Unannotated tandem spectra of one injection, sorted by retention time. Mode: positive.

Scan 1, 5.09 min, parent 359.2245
93.071 [21]
95.088 [23]
107.086 [19]
119.085 [19]
143.088 [15]
145.104 [24]
180.016 [17]
359.224 [999]

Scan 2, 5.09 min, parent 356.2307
81.071 [858]
95.086 [999]
107.087 [713]
109.104 [684]
131.085 [717]
133.102 [556]
137.097 [642]
145.103 [514]
147.120 [734]
159.119 [659]
173.136 [721]
276.234 [514]
279.229 [688]
295.213 [991]

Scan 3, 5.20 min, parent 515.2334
95.015 [192]
105.071 [133]
161.062 [999]
162.066 [195]
175.078 [207]
187.079 [187]
205.049 [165]
215.108 [101]
243.106 [235]
351.201 [125]
369.212 [149]
469.227 [208]
470.226 [108]
515.236 [128]

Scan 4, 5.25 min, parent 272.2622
86.065 [44]
100.078 [104]
106.087 [29]
254.253 [999]
255.253 [126]
272.260 [202]

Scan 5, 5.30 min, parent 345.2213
146.062 [305]
147.057 [201]
161.074 [145]
170.063 [139]
184.078 [215]
185.075 [125]
187.089 [136]
206.071 [183]
216.070 [156]
219.077 [152]
284.206 [323]
285.200 [999]
286.205 [148]
345.221 [293]

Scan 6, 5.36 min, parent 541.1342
107.087 [14]
162.113 [20]
376.083 [14]
424.113 [15]
426.103 [16]
452.109 [36]
456.125 [18]
482.119 [89]
483.121 [37]
484.115 [22]
513.125 [16]
526.110 [15]
539.115 [119]
541.133 [999]

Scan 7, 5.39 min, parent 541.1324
177.169 [20]
408.079 [23]
423.117 [21]
424.120 [41]
452.110 [42]
453.108 [24]
454.124 [47]
482.121 [122]
483.122 [27]
484.120 [66]
486.115 [27]
513.148 [20]
539.118 [151]
541.132 [999]

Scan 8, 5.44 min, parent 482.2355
134.060 [45]
152.073 [412]
153.076 [40]
166.090 [68]
194.083 [466]
195.087 [45]
229.138 [162]
230.140 [40]
271.149 [34]
273.163 [65]
289.159 [999]
290.163 [213]
301.159 [730]
302.163 [134]

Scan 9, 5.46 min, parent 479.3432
81.071 [48]
134.063 [71]
145.104 [58]
152.073 [478]
162.137 [47]
166.086 [49]
194.083 [480]
229.136 [276]
271.146 [90]
288.157 [68]
289.159 [999]
290.161 [146]
301.160 [768]
302.161 [152]

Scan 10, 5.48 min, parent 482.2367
90.057 [60]
124.079 [56]
152.073 [310]
153.080 [51]
157.104 [45]
191.113 [62]
194.083 [462]
229.138 [201]
271.148 [84]
288.156 [98]
289.159 [999]
290.161 [116]
301.158 [597]
302.165 [154]

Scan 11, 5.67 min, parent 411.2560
107.088 [89]
117.069 [58]
119.088 [466]
135.083 [96]
155.087 [55]
183.120 [47]
227.184 [81]
411.255 [999]

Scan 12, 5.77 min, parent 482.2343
299.143 [443]
300.149 [99]
301.157 [97]
343.132 [232]
348.176 [59]
407.190 [90]
408.197 [243]
409.207 [133]
422.210 [71]
423.217 [83]
467.211 [999]
468.214 [255]
469.218 [62]
482.234 [906]

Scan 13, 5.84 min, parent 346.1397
107.087 [22]
136.923 [999]
138.920 [58]
149.100 [22]
154.934 [352]
161.136 [36]
172.946 [78]
225.156 [38]
305.114 [100]
323.123 [42]

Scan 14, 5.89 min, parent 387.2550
136.923 [999]
138.920 [47]
147.120 [27]
154.935 [252]
156.935 [27]
172.943 [86]
225.157 [56]
243.173 [27]
305.113 [248]
323.126 [158]
324.127 [37]
341.133 [95]
387.255 [469]

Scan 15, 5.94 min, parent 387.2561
136.923 [931]
154.934 [295]
156.934 [43]
172.945 [89]
225.158 [58]
243.168 [54]
244.171 [36]
305.115 [240]
306.113 [53]
323.124 [121]
341.131 [55]
387.255 [999]

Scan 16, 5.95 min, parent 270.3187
102.129 [38]
184.208 [20]
186.225 [261]
187.226 [26]
270.319 [999]

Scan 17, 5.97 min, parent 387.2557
134.021 [50]
136.924 [999]
138.920 [59]
154.934 [255]
172.946 [80]
173.143 [45]
225.157 [69]
305.112 [314]
323.124 [84]
341.134 [54]
387.255 [532]

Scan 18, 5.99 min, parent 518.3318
104.109 [296]
107.087 [35]
125.000 [97]
166.067 [61]
184.076 [999]
185.079 [38]
220.878 [51]
258.115 [53]
335.258 [36]
500.323 [54]
515.338 [61]
515.807 [42]
516.309 [59]
518.334 [159]

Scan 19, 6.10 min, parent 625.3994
289.948 [14]
331.958 [18]
393.975 [28]
413.982 [18]
415.979 [18]
455.992 [21]
476.000 [33]
477.994 [53]
540.012 [122]
541.015 [24]
558.022 [39]
622.036 [999]
623.039 [261]
625.399 [386]

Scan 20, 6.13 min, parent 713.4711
133.090 [10]
713.470 [999]

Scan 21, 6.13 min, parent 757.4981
89.063 [9]
133.091 [17]
177.119 [6]
757.498 [999]

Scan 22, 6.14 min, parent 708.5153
89.064 [441]
131.076 [121]
133.091 [999]
134.093 [64]
147.086 [70]
175.104 [141]
177.119 [535]
209.127 [83]
219.130 [87]
221.148 [115]
259.215 [77]
265.176 [64]
566.357 [90]
708.513 [78]

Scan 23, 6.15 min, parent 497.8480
87.050 [155]
89.065 [789]
133.094 [999]
144.086 [156]
147.090 [465]
177.123 [369]
191.118 [248]
305.175 [218]
349.204 [286]
393.233 [275]
437.263 [410]
451.258 [185]
481.292 [374]
495.286 [275]

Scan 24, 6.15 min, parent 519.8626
89.065 [710]
102.074 [140]
133.094 [999]
144.086 [198]
147.090 [358]
166.100 [141]
177.123 [437]
191.119 [188]
305.177 [160]
349.205 [237]
393.234 [295]
437.263 [361]
481.291 [422]
495.288 [200]

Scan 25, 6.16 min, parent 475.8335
89.066 [779]
102.074 [152]
133.094 [999]
144.086 [154]
147.090 [659]
173.108 [168]
177.123 [342]
191.118 [295]
261.148 [173]
305.176 [272]
349.204 [282]
393.236 [295]
437.263 [525]
451.258 [180]

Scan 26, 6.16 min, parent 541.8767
89.066 [733]
133.094 [999]
144.086 [273]
147.090 [253]
166.100 [151]
177.124 [536]
221.153 [145]
349.206 [183]
393.234 [238]
437.263 [307]
481.291 [411]
495.287 [155]
525.321 [418]
539.316 [229]

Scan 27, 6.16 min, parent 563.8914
89.066 [617]
124.088 [127]
133.095 [999]
144.086 [295]
147.090 [245]
166.100 [185]
177.123 [474]
191.120 [124]
221.153 [148]
393.233 [179]
437.263 [247]
481.293 [312]
525.320 [338]
539.315 [141]

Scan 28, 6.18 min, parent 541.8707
89.065 [765]
133.093 [999]
144.084 [250]
147.088 [285]
166.099 [138]
177.121 [516]
221.150 [152]
349.200 [193]
393.229 [265]
437.256 [299]
481.285 [405]
495.280 [165]
525.314 [432]
539.308 [214]

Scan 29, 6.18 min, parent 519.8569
89.064 [351]
133.093 [565]
144.084 [101]
147.088 [147]
177.121 [228]
184.083 [999]
221.150 [85]
305.172 [87]
349.200 [110]
393.228 [133]
437.258 [171]
451.255 [100]
481.286 [261]
495.281 [124]

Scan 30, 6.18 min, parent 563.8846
89.064 [620]
102.073 [121]
124.087 [153]
133.093 [999]
144.084 [271]
147.088 [239]
166.099 [140]
177.121 [557]
221.149 [163]
393.227 [198]
437.258 [198]
481.286 [285]
525.314 [400]
539.309 [173]

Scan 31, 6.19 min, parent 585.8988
89.064 [615]
133.093 [999]
144.085 [351]
147.089 [200]
166.099 [216]
177.121 [564]
221.149 [195]
316.201 [258]
437.257 [236]
481.286 [286]
525.313 [334]
544.350 [146]
569.341 [321]
583.337 [178]

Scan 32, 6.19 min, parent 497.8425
87.048 [160]
89.064 [590]
124.087 [153]
133.093 [999]
144.083 [197]
147.087 [319]
177.122 [433]
305.172 [290]
349.202 [186]
393.229 [220]
437.257 [395]
451.250 [161]
481.287 [481]
495.281 [306]

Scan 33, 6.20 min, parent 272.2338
67.058 [24]
71.089 [54]
81.074 [73]
83.089 [16]
85.105 [57]
90.059 [999]
91.063 [34]
95.090 [249]
96.093 [19]
97.106 [15]
109.106 [129]
110.109 [10]
123.121 [36]
183.182 [41]

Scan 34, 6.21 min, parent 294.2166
82.003 [45]
112.042 [154]
128.006 [39]
241.159 [83]
243.173 [47]
266.189 [190]
267.193 [112]
268.191 [46]
276.206 [40]
284.203 [92]
285.206 [54]
294.215 [999]

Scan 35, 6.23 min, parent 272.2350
67.058 [35]
71.089 [47]
79.058 [12]
81.074 [74]
83.090 [27]
85.106 [53]
90.059 [999]
91.062 [34]
93.075 [16]
95.090 [244]
96.094 [17]
109.107 [106]
123.122 [19]
183.182 [21]

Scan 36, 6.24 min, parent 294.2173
112.043 [233]
223.146 [22]
223.180 [34]
225.162 [35]
241.159 [24]
266.191 [80]
267.194 [51]
276.203 [28]
284.207 [27]
285.203 [34]
294.218 [999]

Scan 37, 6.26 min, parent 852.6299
254.221 [25]
272.232 [26]
310.181 [210]
311.185 [36]
316.198 [508]
328.193 [136]
329.195 [30]
399.232 [106]
493.424 [35]
537.414 [64]
581.405 [999]
582.409 [340]
583.411 [65]
757.497 [39]

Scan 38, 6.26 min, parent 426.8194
90.059 [324]
223.146 [202]
241.156 [99]
266.189 [905]
267.193 [156]
272.234 [94]
284.201 [675]
285.204 [120]
302.212 [151]
310.181 [999]
311.185 [139]
328.193 [494]
329.195 [109]
399.232 [71]

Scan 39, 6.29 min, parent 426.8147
90.058 [343]
223.145 [199]
241.155 [99]
266.187 [999]
267.189 [141]
272.229 [113]
284.197 [602]
285.201 [164]
302.209 [210]
310.178 [942]
311.181 [167]
328.189 [598]
329.192 [120]
399.227 [121]

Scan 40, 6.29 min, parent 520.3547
86.099 [45]
104.110 [211]
105.113 [25]
125.004 [67]
166.067 [34]
184.079 [999]
185.082 [40]
258.118 [22]
337.282 [24]
502.341 [36]
503.345 [15]
520.353 [159]

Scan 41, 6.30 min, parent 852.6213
310.178 [118]
311.136 [22]
311.183 [22]
316.195 [999]
328.190 [76]
399.230 [48]
493.416 [18]
537.409 [33]
581.400 [524]
582.403 [192]
583.403 [43]
752.538 [20]
757.490 [105]
758.494 [40]

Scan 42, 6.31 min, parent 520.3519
86.098 [21]
104.110 [204]
105.113 [22]
121.105 [17]
125.003 [45]
184.077 [999]
185.083 [56]
258.112 [22]
337.278 [21]
478.292 [40]
478.796 [30]
502.337 [49]
517.327 [14]
520.351 [161]

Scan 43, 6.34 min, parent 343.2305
97.014 [60]
121.069 [52]
195.082 [102]
343.231 [999]

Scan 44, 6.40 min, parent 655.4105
87.047 [6]
89.062 [12]
133.086 [7]
220.178 [6]
263.209 [5]
309.151 [7]
655.409 [999]

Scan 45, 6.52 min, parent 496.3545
86.099 [68]
104.110 [271]
121.068 [69]
125.004 [94]
133.090 [113]
184.079 [999]
185.082 [61]
233.197 [85]
277.225 [56]
313.284 [62]
451.244 [54]
493.327 [300]
494.331 [124]
496.353 [151]

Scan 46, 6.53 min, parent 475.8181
89.063 [621]
121.069 [999]
133.090 [870]
144.081 [186]
147.085 [286]
149.100 [201]
165.095 [335]
177.117 [390]
233.197 [833]
271.161 [197]
277.224 [406]
363.189 [172]
407.215 [580]
451.242 [481]

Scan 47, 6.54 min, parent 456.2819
89.063 [115]
121.068 [236]
133.090 [163]
147.085 [72]
165.096 [63]
177.118 [61]
233.197 [111]
277.224 [61]
407.215 [90]
451.243 [79]
453.273 [205]
453.775 [168]
454.274 [55]
456.282 [999]

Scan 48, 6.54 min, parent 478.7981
89.063 [215]
121.068 [420]
133.090 [289]
147.085 [118]
165.096 [126]
177.118 [109]
233.197 [259]
277.224 [97]
363.188 [74]
407.216 [127]
451.242 [130]
475.788 [193]
476.290 [71]
478.797 [999]

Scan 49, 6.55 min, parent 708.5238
89.064 [410]
121.071 [190]
133.093 [922]
147.088 [173]
165.100 [270]
177.121 [474]
233.202 [688]
234.206 [123]
277.230 [999]
278.234 [196]
321.259 [155]
691.496 [356]
692.500 [183]
708.523 [581]

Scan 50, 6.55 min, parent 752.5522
89.065 [406]
121.071 [145]
133.093 [956]
147.088 [151]
165.100 [231]
175.106 [126]
177.121 [471]
233.202 [632]
277.231 [999]
278.234 [203]
321.259 [160]
735.524 [342]
736.528 [168]
752.552 [779]

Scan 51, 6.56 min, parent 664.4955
89.065 [358]
121.071 [201]
133.093 [859]
147.088 [168]
165.099 [295]
177.121 [424]
233.202 [679]
234.206 [122]
277.230 [999]
278.234 [209]
321.259 [163]
647.468 [361]
648.471 [147]
664.495 [427]

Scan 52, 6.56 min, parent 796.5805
89.065 [436]
121.071 [131]
133.093 [999]
147.088 [152]
165.100 [215]
175.106 [143]
177.121 [510]
233.202 [624]
277.231 [990]
278.234 [189]
321.259 [168]
779.552 [323]
780.556 [153]
796.580 [927]

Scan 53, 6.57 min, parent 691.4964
89.065 [436]
121.071 [251]
133.093 [824]
147.088 [239]
149.104 [105]
165.100 [277]
177.121 [324]
209.128 [97]
233.202 [878]
234.205 [162]
259.219 [110]
277.230 [999]
278.234 [211]
321.259 [104]

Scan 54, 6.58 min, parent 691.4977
89.065 [422]
121.071 [255]
133.093 [817]
147.088 [228]
149.104 [109]
165.100 [274]
177.122 [327]
209.128 [94]
233.202 [881]
234.206 [167]
259.219 [107]
277.231 [999]
278.234 [214]
321.259 [93]

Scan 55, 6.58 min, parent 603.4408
89.065 [444]
121.071 [377]
133.093 [670]
147.088 [279]
149.104 [117]
165.100 [355]
177.122 [227]
209.128 [107]
233.202 [999]
234.206 [188]
259.219 [71]
277.231 [912]
278.234 [194]
321.259 [65]

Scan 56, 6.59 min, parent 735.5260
87.049 [98]
89.065 [456]
121.071 [217]
133.093 [907]
147.088 [226]
149.104 [110]
165.100 [245]
177.122 [361]
233.202 [839]
234.206 [152]
259.219 [114]
277.231 [999]
278.234 [204]
321.259 [105]

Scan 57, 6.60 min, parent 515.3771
89.063 [394]
121.070 [652]
122.073 [65]
133.091 [450]
147.086 [318]
149.102 [113]
163.119 [67]
165.097 [434]
177.121 [129]
209.126 [118]
233.199 [999]
234.203 [178]
277.227 [627]
278.231 [132]

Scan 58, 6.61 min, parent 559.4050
89.063 [430]
121.070 [494]
133.091 [558]
147.086 [290]
149.102 [102]
163.118 [61]
165.097 [396]
177.120 [171]
209.125 [111]
233.199 [999]
234.203 [191]
277.227 [807]
278.230 [172]
321.254 [47]

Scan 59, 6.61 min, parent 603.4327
89.064 [444]
121.070 [392]
133.091 [673]
147.086 [298]
149.102 [116]
163.118 [61]
165.098 [355]
177.120 [238]
209.126 [119]
233.199 [999]
234.203 [193]
259.216 [69]
277.227 [974]
278.231 [193]

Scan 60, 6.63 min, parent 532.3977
89.062 [421]
121.068 [533]
133.090 [762]
147.084 [271]
165.095 [569]
177.117 [300]
209.123 [236]
233.196 [951]
234.200 [170]
277.224 [999]
278.227 [204]
321.251 [121]
403.243 [378]
515.370 [264]

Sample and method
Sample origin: Homo sapiens
Mass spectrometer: maXis
Preparation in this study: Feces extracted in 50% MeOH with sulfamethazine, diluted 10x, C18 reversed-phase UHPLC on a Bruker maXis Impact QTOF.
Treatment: with buffer
Method: C18 RP-UHPLC, Bruker maXis Impact
Material: feces
Clinical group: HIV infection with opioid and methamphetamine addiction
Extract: 50% methanol
Data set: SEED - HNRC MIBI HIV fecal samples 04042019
